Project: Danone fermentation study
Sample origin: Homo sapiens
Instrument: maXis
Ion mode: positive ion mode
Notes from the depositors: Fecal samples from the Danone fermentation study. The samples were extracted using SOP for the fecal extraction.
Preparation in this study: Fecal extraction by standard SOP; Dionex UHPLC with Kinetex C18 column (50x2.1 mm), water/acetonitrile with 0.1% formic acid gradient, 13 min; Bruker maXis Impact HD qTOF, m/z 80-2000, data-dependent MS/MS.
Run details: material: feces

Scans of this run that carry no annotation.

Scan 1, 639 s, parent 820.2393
++++ > 50 % | 87.044,816.060,816.574,818.246,818.576
+++ 20–50 % | 115.069,189.131,235.162,267.185,320.867,337.109,337.154,343.217,359.196,429.287,531.400,561.373,706.134,725.170,742.482,742.989,762.177,797.531,802.196,816.697,817.051,817.557,818.360

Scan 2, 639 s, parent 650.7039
++++ > 50 % | 337.105
+++ 20–50 % | 338.109
++ 5–20 % | 647.434
+ ≤ 5 % | 648.424

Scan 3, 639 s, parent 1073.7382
++++ > 50 % | 87.044,337.110,1073.744
+++ 20–50 % | 81.038,117.092,203.126,399.214,679.102,706.463,724.802,759.366,806.205,814.531,821.003,822.211,823.532,845.604,997.205,1015.692,1029.905,1052.744,1053.215,1053.680,1053.754,1069.200,1070.752,1071.277,1072.204

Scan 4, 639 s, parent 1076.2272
++++ > 50 % | 1076.225
+++ 20–50 % | 1073.256,1073.754,1074.266
++ 5–20 % | 87.043,900.975,1048.203,1053.728
+ ≤ 5 % | 173.117,174.195,177.125,216.922,233.122,302.076,337.094,338.109,365.139,417.258,429.272,472.904,695.460,760.191,762.873,889.047,985.102,1056.074,1056.677,1072.282

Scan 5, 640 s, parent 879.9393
++++ > 50 % | 861.262,879.928
+++ 20–50 % | 860.935,861.601,877.960,878.279
++ 5–20 % | 175.150,203.125,258.960,309.274,475.045,513.370,575.376,700.084,706.160,706.711,706.802,784.089,822.235,829.058,861.095,864.971,865.279,865.832,875.606,876.154,876.296,877.643

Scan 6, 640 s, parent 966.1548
++++ > 50 % | 966.165
+++ 20–50 % | 942.667,943.159,962.195,963.192,963.680,964.189
++ 5–20 % | 226.946,233.173,254.984,273.116,295.189,371.268,524.144,566.960,637.031,765.002,824.166,860.947,861.951,879.567,886.619,910.313,921.617,949.028,961.178,962.346,963.071

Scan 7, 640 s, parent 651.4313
++++ > 50 % | 337.105
+++ 20–50 % | 338.111
++ 5–20 % | 339.113,648.436

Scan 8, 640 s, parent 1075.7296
++++ > 50 % | 1075.724
+++ 20–50 % | 87.045,1073.243,1073.743
++ 5–20 % | 337.113,1053.222
+ ≤ 5 % | 99.082,101.068,309.236,341.195,357.190,566.886,705.448,783.747,899.963,900.298,989.160,1024.701,1047.203,1047.712,1048.242,1052.737,1053.698,1054.761,1065.631,1068.371,1072.537,1073.134

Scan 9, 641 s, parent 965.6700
++++ > 50 % | 965.660
+++ 20–50 % | 961.673,963.680
++ 5–20 % | 87.044,226.952,346.256,457.109,483.332,597.365,706.490,706.765,800.211,835.188,860.918,861.259,880.603,932.178,942.635,942.683,943.148,943.733,961.157,962.168,962.648,963.100,963.173,963.603
+ ≤ 5 % | 252.879

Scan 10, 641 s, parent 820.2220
++++ > 50 % | 87.043,820.233
+++ 20–50 % | 81.031,200.120,337.109,649.418,816.048,816.557,816.727,817.692
++ 5–20 % | 100.085,227.812,316.715,377.272,422.294,476.332,504.312,725.480,762.555,779.116,787.551,806.555,816.674,817.072,817.583,817.962,818.256,818.592

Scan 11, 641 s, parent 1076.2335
++++ > 50 % | 1076.229
+++ 20–50 % | 1073.745
++ 5–20 % | 1071.773,1073.248,1074.253
+ ≤ 5 % | 81.031,87.045,200.121,229.144,287.173,337.105,347.235,359.209,524.008,625.747,681.202,900.547,906.031,1024.214,1047.729,1053.227,1053.731,1057.060,1069.314,1072.665,1073.055,1073.091,1073.175

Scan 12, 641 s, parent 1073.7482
++++ > 50 % | 87.043,337.104,1052.709,1054.222,1073.758
+++ 20–50 % | 81.032,145.091,203.126,233.182,284.180,301.969,313.196,632.994,654.430,796.961,848.990,903.019,911.601,1001.545,1046.714,1048.247,1053.226,1053.731,1056.689,1070.753,1071.142,1071.269,1071.780

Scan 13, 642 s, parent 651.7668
++++ > 50 % | 337.105
+++ 20–50 % | 338.108
++ 5–20 % | 648.440,648.784,649.428,651.775

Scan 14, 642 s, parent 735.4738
++++ > 50 % | 226.951,631.406,690.450,733.489
+++ 20–50 % | 87.042,200.124,331.210,365.132,404.277,421.229,467.303,564.928,569.310,664.463,669.931,689.445,689.646,706.486,733.170,733.615
++ 5–20 % | 168.074,395.229,485.984,579.023,698.956,704.985,716.160,719.207

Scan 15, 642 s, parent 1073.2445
++++ > 50 % | 87.045,1073.238
+++ 20–50 % | 117.090,261.173,365.141,477.328,989.670,1052.728,1053.223,1071.286
++ 5–20 % | 99.068,99.081,270.160,337.114,453.473,459.388,822.546,823.528,938.940,990.174,994.505,1029.727,1053.702,1054.238,1068.718,1070.758,1071.215,1071.602

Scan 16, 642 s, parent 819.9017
++++ > 50 % | 816.049,819.891
+++ 20–50 % | 87.044,203.131,337.103,341.191,417.243,423.798,607.481,706.162,710.503,724.828,725.144,748.516,765.492,806.897,806.941,815.562,816.567,816.691,817.048,818.065
++ 5–20 % | 338.125,483.191,739.486,815.245,817.683

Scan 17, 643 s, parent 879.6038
++++ > 50 % | 879.596
+++ 20–50 % | 87.046,861.267,861.614,876.321,877.952
++ 5–20 % | 81.070,219.793,300.724,326.872,371.247,670.958,675.480,715.816,725.409,762.697,791.219,821.552,822.538,835.597,850.927,861.931,875.291,876.849,877.132,877.559,877.731,878.019

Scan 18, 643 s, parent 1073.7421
++++ > 50 % | 1073.751
+++ 20–50 % | 1053.224,1071.784
++ 5–20 % | 87.042,159.143,200.123,226.871,268.958,270.193,303.215,337.111,356.167,380.813,432.999,457.851,520.165,557.891,594.901,617.420,781.076,804.968,911.616,915.603,995.162,1053.741,1070.771,1071.281,1071.878

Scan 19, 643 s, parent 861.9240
++++ > 50 % | 861.935
+++ 20–50 % | 859.280,859.617,859.953
++ 5–20 % | 87.042,101.097,117.090,325.226,326.228,370.257,371.256,389.256,438.286,467.303,496.834,505.349,525.354,554.378,554.871,728.807,737.490,795.529,796.546,853.617,854.595,858.301,860.020,860.266

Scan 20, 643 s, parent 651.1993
++++ > 50 % | 337.107
++ 5–20 % | 338.110,648.439
+ ≤ 5 % | 339.114,647.420,648.100,649.416

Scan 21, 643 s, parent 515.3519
++++ > 50 % | 515.354
++ 5–20 % | 120.990,160.954,256.260,337.095,379.036,380.994,445.227,470.329,482.952,513.412
+ ≤ 5 % | 140.974,211.036,217.079,245.045,315.185,323.230,366.149,377.270,378.977,389.182,449.193,450.995,451.155,470.294,472.012,513.282,513.375

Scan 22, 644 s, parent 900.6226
++++ > 50 % | 900.619
+++ 20–50 % | 87.044,559.521,898.318,898.660,898.993
++ 5–20 % | 117.093,283.209,350.235,486.322,560.516,613.409,706.156,737.514,831.664,867.062,871.429,877.308,879.608,892.341,896.563,896.693,897.672,897.953,897.999,898.892

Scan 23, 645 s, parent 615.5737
++++ > 50 % | 612.399
+++ 20–50 % | 573.351,573.385,611.900,612.909,613.343
++ 5–20 % | 87.040,99.082,124.123,167.062,170.151,176.059,206.910,211.089,237.781,241.045,271.116,277.087,293.698,327.702,337.080,433.125,521.516,574.362,582.382,592.993,602.982,613.477

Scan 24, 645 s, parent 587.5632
++++ > 50 % | 157.123,158.968,226.951,242.281,337.099,365.142,366.149,420.949,449.078,517.329,543.923,584.398,585.545
+++ 20–50 % | 135.002,189.045,200.952,250.062,255.060,277.079,283.253,349.196,371.227,383.178,443.198,451.274,548.538,553.417,565.364

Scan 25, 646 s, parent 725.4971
++++ > 50 % | 725.497
++ 5–20 % | 87.043,685.436,723.168,723.502,723.832
+ ≤ 5 % | 81.031,99.078,117.092,186.123,229.140,233.190,248.163,258.164,305.875,315.203,325.223,467.309,686.444,706.153,706.487,709.500,721.849,722.506,723.587

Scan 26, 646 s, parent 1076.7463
++++ > 50 % | 1076.743
+++ 20–50 % | 1073.754
++ 5–20 % | 1053.212,1073.245,1074.272,1074.742
+ ≤ 5 % | 87.044,90.976,117.094,175.133,258.121,277.118,378.237,385.309,491.189,534.198,739.529,787.524,795.556,942.283,992.946,999.673,1029.716,1052.698,1052.742,1053.713,1054.822,1059.244

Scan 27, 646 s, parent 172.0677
++++ > 50 % | 130.062
++ 5–20 % | 114.047

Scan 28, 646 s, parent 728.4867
++++ > 50 % | 725.156,725.494,725.832,726.166
+++ 20–50 % | 724.817,726.502
++ 5–20 % | 685.438,686.447,725.003,726.837,728.476
+ ≤ 5 % | 706.823

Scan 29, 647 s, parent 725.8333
++++ > 50 % | 725.834
++ 5–20 % | 87.044,685.442,686.443,723.166,723.500,723.844,724.176
+ ≤ 5 % | 81.031,99.083,101.098,117.091,186.124,233.173,244.168,267.179,295.863,325.216,389.251,447.298,563.382,687.439,719.186,722.857,722.995

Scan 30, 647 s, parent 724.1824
++++ > 50 % | 685.433,724.176
+++ 20–50 % | 87.043,117.089,175.133,215.143,233.179,305.874,331.206,374.260,408.256,447.295,467.308,505.338,525.365,587.546,621.420,686.439,706.142,721.157,721.502

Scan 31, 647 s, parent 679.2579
++++ > 50 % | 365.136
+++ 20–50 % | 337.105
++ 5–20 % | 338.111,366.140,677.413
+ ≤ 5 % | 631.415,663.456

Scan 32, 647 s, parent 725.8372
++++ > 50 % | 725.833
++ 5–20 % | 87.045,117.091,685.437,686.440,723.168,723.502,723.841,724.177
+ ≤ 5 % | 81.030,157.124,175.135,200.117,247.832,267.183,302.205,305.872,325.221,409.268,447.291,496.330,563.387,687.450,706.489,718.506,722.488

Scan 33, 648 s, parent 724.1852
++++ > 50 % | 685.440
+++ 20–50 % | 81.033,87.044,117.091,724.174
++ 5–20 % | 99.083,115.077,233.175,255.152,305.874,325.116,325.221,409.271,429.289,438.286,467.310,475.293,496.841,664.451,686.440,720.464,721.518,722.167,722.513

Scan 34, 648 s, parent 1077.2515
++++ > 50 % | 1075.727,1077.251
+++ 20–50 % | 1074.265,1074.785,1075.282
++ 5–20 % | 157.131,203.126,292.223,1047.202,1047.735,1053.083,1053.222,1053.729,1073.267,1073.750,1074.555,1075.662
+ ≤ 5 % | 117.093,175.129,312.192,748.531,1006.828,1015.363,1025.409,1029.709,1033.213,1054.203,1071.616

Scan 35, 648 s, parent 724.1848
++++ > 50 % | 87.043,233.174,267.179,685.441,686.437,724.178
+++ 20–50 % | 81.030,99.079,101.096,117.090,175.132,247.825,305.873,344.897,364.246,389.254,467.310,563.374,679.454,718.827,719.577,722.515,722.539

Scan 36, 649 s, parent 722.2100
++++ > 50 % | 685.439
+++ 20–50 % | 81.032,87.045,99.081,101.097,117.093,229.141,291.229,305.875,331.214,447.294,496.331,554.368,679.463,686.434,719.490,720.507
++ 5–20 % | 175.135,197.115,273.185,286.861,337.108,342.216,380.242,467.314,621.412

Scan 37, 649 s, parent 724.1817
++++ > 50 % | 685.438,724.181
+++ 20–50 % | 87.043,101.098,117.090,233.176,244.167,389.265,686.444,718.166,721.506,722.519
++ 5–20 % | 81.030,175.134,247.827,267.181,273.191,302.218,409.256,447.297,496.334,505.346,679.458,718.837

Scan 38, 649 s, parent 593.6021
++++ > 50 % | 310.310,593.599
++ 5–20 % | 127.135,309.327,311.286,311.315,327.340,342.214,365.139,429.177,529.097,590.076,590.401,590.547,591.081,591.279,591.348
+ ≤ 5 % | 139.992,171.908,183.964,312.325,338.346,349.829,387.194,478.753,525.274,551.028,589.874

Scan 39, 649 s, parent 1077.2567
++++ > 50 % | 1077.250
+++ 20–50 % | 1075.726
++ 5–20 % | 337.112,1073.255,1073.755,1074.767,1075.281
+ ≤ 5 % | 87.047,184.893,205.050,242.874,246.998,365.152,457.293,504.336,608.807,679.463,765.022,954.449,959.362,965.876,1047.742,1053.230,1054.741,1068.903,1069.480,1074.261,1074.904

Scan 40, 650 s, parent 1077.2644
++++ > 50 % | 1077.259
+++ 20–50 % | 1075.727
++ 5–20 % | 99.088,281.767,505.346,574.354,1073.251,1073.763,1074.214,1074.275,1074.776,1075.259
+ ≤ 5 % | 87.044,203.125,287.204,313.201,516.209,543.888,726.201,795.553,806.888,854.618,885.674,1010.453,1025.789,1040.948,1053.230,1073.696

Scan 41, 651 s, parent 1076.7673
++++ > 50 % | 337.110,1073.754,1074.259,1074.758
+++ 20–50 % | 118.101,157.127,175.134,181.121,215.143,679.494,853.594,943.986,996.182,1026.874,1073.244,1074.417
++ 5–20 % | 294.934,365.125,540.229,562.915,572.857,741.521,918.970,1013.558,1021.798,1047.734,1052.977,1067.814

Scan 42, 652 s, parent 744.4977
++++ > 50 % | 744.499
+++ 20–50 % | 87.046,725.500,725.842,742.513,742.847
++ 5–20 % | 81.072,115.078,117.091,139.078,158.964,321.208,337.100,365.145,429.281,443.283,466.564,515.322,587.383,709.878,719.510,725.142,726.140,741.181,741.497,741.973,742.010,742.783

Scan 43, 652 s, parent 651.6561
++++ > 50 % | 337.105
++ 5–20 % | 338.108,648.432
+ ≤ 5 % | 339.109

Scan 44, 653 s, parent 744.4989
++++ > 50 % | 744.503
+++ 20–50 % | 725.496,725.836,742.518,742.841
++ 5–20 % | 87.044,203.125,337.101,338.107,362.918,362.940,373.240,403.123,436.982,589.354,725.443,725.787,726.173,726.510,740.643,740.859,741.022,741.204,741.496,741.559,741.630,741.975,742.993

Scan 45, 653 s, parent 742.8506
++++ > 50 % | 258.171,725.837,739.606,740.848,742.848
+++ 20–50 % | 81.034,87.034,337.113,359.219,365.138,398.664,535.485,590.180,724.528,725.499,726.161,726.202,736.494,739.913,740.147,740.601,741.165

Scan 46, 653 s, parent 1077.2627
++++ > 50 % | 1077.255
++ 5–20 % | 1074.779,1075.277,1075.744
+ ≤ 5 % | 87.044,117.093,154.980,177.011,229.136,355.167,390.254,423.020,563.386,591.378,621.430,622.418,641.902,707.467,732.980,737.501,796.572,843.550,989.711,1046.335,1072.810,1073.763,1074.121,1074.268

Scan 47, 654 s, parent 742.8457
++++ > 50 % | 87.045,742.849
+++ 20–50 % | 190.025,197.112,233.174,316.204,325.208,337.104,487.322,568.552,615.580,677.082,725.477,739.596,740.502,740.871,741.086,741.216
++ 5–20 % | 223.953,338.115,728.838,739.521

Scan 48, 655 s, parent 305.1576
++++ > 50 % | 305.156
+ ≤ 5 % | 90.958,168.985,216.895,303.076,303.157

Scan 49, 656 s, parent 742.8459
++++ > 50 % | 87.045,742.836
+++ 20–50 % | 200.121,203.129,403.209,725.834,739.590,739.822,741.189
++ 5–20 % | 157.122,295.862,306.175,353.893,391.280,417.252,423.311,518.787,615.584,725.487,727.006,739.013,739.479

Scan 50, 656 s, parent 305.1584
++++ > 50 % | 305.159
+ ≤ 5 % | 91.051,96.936,138.980,170.038,212.230,238.004,241.882,303.106

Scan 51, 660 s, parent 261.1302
++++ > 50 % | 261.129
+ ≤ 5 % | 90.973,91.974,118.127,159.002,181.006,203.052
